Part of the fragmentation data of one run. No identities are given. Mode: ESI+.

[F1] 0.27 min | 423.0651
367.113 4
366.111 11
365.107 100
204.057 4
203.054 53
185.043 20
135.004 5

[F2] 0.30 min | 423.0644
367.109 3
366.109 12
365.106 100
204.058 3
203.053 53
185.043 18

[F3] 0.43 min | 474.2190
305.078 3
291.070 7
189.004 2
159.030 15
145.048 2
138.052 4
137.047 29
133.107 5
132.103 100
86.098 31

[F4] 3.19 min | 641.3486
429.234 4
411.221 4
411.188 4
342.209 6
300.157 11
214.128 13
213.163 14
213.124 100
185.167 15
185.094 6

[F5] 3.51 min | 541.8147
530.296 13
286.107 7
245.133 11
244.131 100
227.105 12
216.133 15
216.096 12
147.078 45
130.050 8
129.104 8

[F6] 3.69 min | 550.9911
428.289 22
315.203 17
245.133 15
244.130 100
226.119 20
216.135 38
198.126 16
147.079 51
129.104 28
70.067 16

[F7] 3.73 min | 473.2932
453.346 45
436.336 22
435.338 60
322.251 38
200.136 23
181.135 23
147.077 36
136.076 33
130.050 26
129.103 100

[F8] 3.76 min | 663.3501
623.030 12
622.032 100
406.199 7
372.188 9
324.160 7
213.163 7
185.166 13
147.078 15
136.074 8
130.052 9

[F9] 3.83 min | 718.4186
612.345 16
524.320 19
514.282 18
245.133 16
244.131 100
213.160 15
197.129 21
185.166 24
169.134 34
147.077 15

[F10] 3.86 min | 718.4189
612.342 15
514.784 18
514.279 15
425.253 18
245.132 15
244.130 100
213.159 15
197.130 19
185.165 17
169.134 27

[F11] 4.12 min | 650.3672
581.333 14
469.243 10
468.238 15
339.198 12
292.165 9
231.119 14
230.115 100
226.120 16
213.086 12
129.103 12

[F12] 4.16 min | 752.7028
578.290 15
473.217 13
455.196 12
429.221 23
428.217 100
377.215 14
331.163 34
296.160 12
243.110 17
195.116 13

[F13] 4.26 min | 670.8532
635.333 26
634.331 63
502.279 13
337.225 15
300.192 50
270.121 37
217.135 23
201.124 100
173.130 58
136.077 22

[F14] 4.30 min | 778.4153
778.414 35
769.436 17
568.336 22
421.172 49
292.130 100
275.106 20
197.128 19
181.100 48
169.135 22
136.076 67

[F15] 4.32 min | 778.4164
778.413 37
769.431 20
568.836 21
568.336 27
421.173 57
292.132 94
197.130 23
181.099 57
169.136 35
136.077 100

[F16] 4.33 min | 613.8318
521.288 21
520.289 66
366.218 18
365.219 17
337.225 21
300.194 28
201.124 100
173.130 62
156.078 32
155.081 16

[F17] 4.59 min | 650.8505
594.320 16
365.220 26
337.224 31
300.195 22
230.115 100
213.090 14
201.126 37
183.150 14
173.130 23
155.084 14

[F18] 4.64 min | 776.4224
726.423 15
725.416 19
707.403 16
583.327 39
455.266 17
342.185 14
296.197 13
245.115 100
230.116 13
197.131 11

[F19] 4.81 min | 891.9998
891.999 68
730.373 18
681.920 33
681.421 32
421.174 76
342.241 42
292.130 100
181.098 32
169.134 19
136.076 59

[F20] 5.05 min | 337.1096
337.109 9
181.089 100
167.073 60
166.067 29
151.040 7
149.062 13
148.052 8
138.070 7
121.067 14
103.056 9

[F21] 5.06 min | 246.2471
246.247 100
228.234 26
202.224 5
106.088 6

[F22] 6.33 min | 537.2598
281.141 6
147.067 6
136.085 11
135.082 52
133.067 6
129.056 6
123.056 100
120.090 9
119.086 97
107.086 9

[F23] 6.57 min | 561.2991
524.319 6
506.240 21
505.235 100
477.169 5
381.242 3
359.261 9
341.181 8
146.981 15
104.108 31
86.099 4

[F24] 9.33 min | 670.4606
670.454 100
667.406 8
622.031 17
575.502 7
447.297 5
157.110 6

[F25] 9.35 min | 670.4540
670.453 100
622.032 26

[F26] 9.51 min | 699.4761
699.476 100
679.454 5
601.532 6
600.514 4
447.298 4
203.056 4
184.071 4

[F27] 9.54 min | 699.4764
699.475 100
505.328 5
447.292 4
389.249 4
184.074 7

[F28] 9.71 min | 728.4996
728.498 100
563.372 3
389.228 3
184.075 3
175.135 3

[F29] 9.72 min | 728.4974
728.497 100
621.418 3
563.376 3
505.329 6
447.292 8
389.250 6
331.215 4
184.073 4
175.132 4

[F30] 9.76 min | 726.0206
447.288 31
361.279 30
338.110 40
337.102 100
186.120 27
175.137 32
117.091 44

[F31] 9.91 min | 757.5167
757.517 63
755.454 2
563.376 3
185.080 4
184.074 100
125.002 3

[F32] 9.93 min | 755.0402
737.500 4
679.450 5
563.381 4
447.298 4
389.259 4
233.174 5
186.123 4
185.078 4
184.075 100
117.093 5

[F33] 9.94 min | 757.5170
757.517 70
679.460 2
621.413 2
505.334 3
447.297 2
185.076 6
184.075 100
117.092 2

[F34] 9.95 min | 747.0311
744.552 7
605.545 12
603.529 11
602.524 18
505.331 10
447.295 10
233.177 7
184.075 100
175.134 8
117.091 13

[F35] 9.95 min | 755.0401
679.457 6
621.426 3
563.376 9
505.341 4
447.287 3
233.179 3
186.124 3
184.075 100
157.099 4
117.092 4

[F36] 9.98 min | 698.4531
698.449 100
675.943 5
675.439 7
603.546 7
601.532 6
600.501 6
599.499 16
365.109 8
337.282 7
123.119 6

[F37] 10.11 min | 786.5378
786.537 61
783.575 3
563.375 2
505.337 3
447.295 3
186.125 2
185.078 8
184.075 100
157.104 2
117.092 2

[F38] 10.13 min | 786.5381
786.538 86
784.574 2
783.569 5
563.378 2
505.330 3
389.251 3
215.146 2
185.079 10
184.074 100
117.092 3

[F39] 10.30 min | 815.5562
815.561 100
679.452 2
621.423 4
563.377 3
505.336 2
447.294 4
337.108 6
184.075 17
175.132 3
117.092 3

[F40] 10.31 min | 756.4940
756.493 93
475.285 4
365.107 6
185.074 4
184.075 100

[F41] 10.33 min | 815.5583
815.557 100
737.499 2
621.414 3
563.377 3
505.338 2
447.294 2
337.110 2
331.211 3
184.074 8
175.133 2

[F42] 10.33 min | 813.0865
737.499 29
679.461 26
621.426 24
563.378 42
505.337 34
447.295 28
389.249 44
184.076 100
175.132 30
117.093 28

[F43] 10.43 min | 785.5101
785.508 27
782.561 3
185.078 2
184.074 100
125.001 2

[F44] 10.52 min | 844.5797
844.582 100
795.546 2
737.497 4
679.457 3
621.425 3
563.378 4
505.335 5
447.294 5
389.252 3
117.092 3

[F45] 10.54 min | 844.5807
844.582 100
737.501 3
679.456 3
563.378 4
505.333 5
447.292 4
389.250 4
186.125 3
175.134 4
157.122 3

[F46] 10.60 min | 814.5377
814.533 100
765.502 4
707.458 3
533.331 5
475.288 4
417.252 6
365.106 3
184.074 10

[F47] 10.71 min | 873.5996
873.601 100
737.499 4
621.421 5
563.383 5
505.337 7
447.284 4
389.256 3
215.157 3
190.902 3
117.093 4

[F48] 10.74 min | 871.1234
795.550 70
679.464 62
621.425 72
505.338 79
447.292 88
389.253 70
365.108 84
175.134 100
157.123 71
117.093 87

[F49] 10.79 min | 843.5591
843.555 100
820.544 4
707.452 5
649.406 5
591.374 6
533.313 4
475.281 4
417.247 7
284.817 4
87.046 4

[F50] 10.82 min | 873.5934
873.599 100
795.550 4
793.531 4
621.419 4
563.377 7
505.332 4
365.104 5
186.123 4
157.111 5
117.089 5

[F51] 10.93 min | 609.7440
609.747 100
467.308 4
447.293 5
389.251 3
325.328 3
310.311 5
308.293 4
117.091 3

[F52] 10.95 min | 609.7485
609.747 100
496.326 2
467.308 3
447.292 5
438.286 4
409.265 5
389.251 3
371.238 3
313.206 3
117.093 4

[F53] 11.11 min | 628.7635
628.758 100
585.521 6
438.288 5
389.250 10
190.901 7

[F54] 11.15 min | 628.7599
628.760 100
625.396 3
621.425 3
563.382 4
506.340 3
467.304 3
409.272 3
389.245 4
313.202 2
117.092 3

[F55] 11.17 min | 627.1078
624.382 18
624.031 100
621.419 21
563.365 15
447.302 28
438.798 14
438.288 22
409.272 15
389.253 16
313.200 20

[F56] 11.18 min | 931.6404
931.643 100
795.546 4
737.506 5
679.461 3
621.425 5
505.335 4
447.293 3
215.143 3
186.127 3
117.093 3

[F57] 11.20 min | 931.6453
931.641 100
796.563 3
680.460 2
679.461 4
563.379 7
505.338 4
447.294 3
186.126 3
157.103 2
117.092 3

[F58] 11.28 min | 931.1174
931.120 100
929.162 4
928.639 6
881.583 5
765.499 5
707.454 6
679.452 3
650.414 4
649.410 5
533.330 5

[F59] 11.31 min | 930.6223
930.618 100
928.615 5
823.528 3
765.493 3
707.456 6
649.413 4
591.377 5
533.328 3
417.250 4
206.142 3

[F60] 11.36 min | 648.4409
648.441 100
621.425 8
487.322 6
447.299 4
409.267 4
389.249 6
380.254 5
365.106 6
337.104 7

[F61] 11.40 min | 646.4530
621.423 32
563.378 49
505.333 68
447.300 76
438.288 53
409.267 100
389.252 51
365.095 36
337.102 37
117.092 37

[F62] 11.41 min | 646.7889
621.418 100
505.335 45
496.830 49
467.820 47
447.290 77
438.284 48
389.254 80
380.254 50
351.227 46
99.084 44

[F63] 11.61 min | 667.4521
667.453 100
622.027 5
505.335 5
467.316 6
438.288 5
215.143 4
87.045 4

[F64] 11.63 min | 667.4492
667.451 100
664.467 4
651.766 4
651.434 5
591.369 3
563.384 5
496.824 4
447.288 4
365.219 4
175.135 4

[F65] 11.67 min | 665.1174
662.764 74
651.770 78
621.419 73
510.824 66
447.293 100
438.292 62
409.772 74
389.252 61
157.123 75
117.091 62

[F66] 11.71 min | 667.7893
667.788 100
651.768 3
651.431 3
621.421 2
505.337 3
467.311 3
447.295 3
438.287 3
409.269 5
175.133 2

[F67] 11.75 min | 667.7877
667.788 100
563.378 3
525.862 2
505.334 3
438.284 3
409.273 4
389.256 4
380.247 6
371.238 2
233.172 2

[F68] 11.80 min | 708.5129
665.461 12
664.459 51
663.457 91
608.397 50
607.392 100
552.335 30
551.330 92
496.278 23
495.269 62
439.205 14

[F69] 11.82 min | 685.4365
685.437 100

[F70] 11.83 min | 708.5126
665.458 10
664.458 36
663.455 94
608.397 42
607.391 100
553.339 8
552.331 43
551.331 92
496.270 23
495.267 61

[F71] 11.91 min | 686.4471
686.447 100
683.448 3
671.120 5
649.412 5
591.374 4
533.330 3
481.312 4
423.775 3
423.267 5
417.238 3

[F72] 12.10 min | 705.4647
705.462 100
690.450 9
686.802 12
607.400 10
591.367 6
551.331 7
533.329 8
510.328 13
475.284 6
394.247 7

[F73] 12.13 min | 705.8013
705.799 100
690.808 6
690.456 8
687.133 6
663.456 7
649.424 6
607.398 6
551.339 7
481.305 5
423.265 9

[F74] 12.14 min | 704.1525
690.462 48
690.130 42
539.348 100
475.291 80
452.288 59
423.274 55
417.244 47
197.116 41

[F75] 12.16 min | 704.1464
691.453 47
690.472 81
690.129 58
475.287 100
452.288 93
423.751 57
423.262 78
417.241 58
365.222 53
87.046 82

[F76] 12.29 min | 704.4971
690.126 81
621.433 100
438.297 83
409.271 79
400.256 78

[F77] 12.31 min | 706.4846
706.481 100
663.461 3
621.414 4
607.395 4
554.375 4
505.338 3
467.310 6
447.298 4
389.245 3
371.243 3

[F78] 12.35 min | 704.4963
551.327 64
496.327 100
467.315 76
447.289 67
438.286 67
409.764 98
409.274 90
389.251 91
380.247 70
157.104 71

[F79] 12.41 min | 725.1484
725.147 100
709.469 6
707.463 6
706.480 10
686.438 15
685.439 39
533.329 5
510.321 6
443.289 5
423.258 7

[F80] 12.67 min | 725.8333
725.833 100
686.443 8
685.436 16
525.851 5
496.325 5
467.289 4
447.290 5
438.788 5
186.130 6

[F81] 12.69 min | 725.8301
725.831 100
686.438 7
685.428 29
438.293 5
409.778 6

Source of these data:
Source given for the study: food metagenome
Mass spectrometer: maXis
Sample: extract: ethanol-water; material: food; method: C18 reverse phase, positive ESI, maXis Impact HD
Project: GFOP - Food - Plate1-26;28
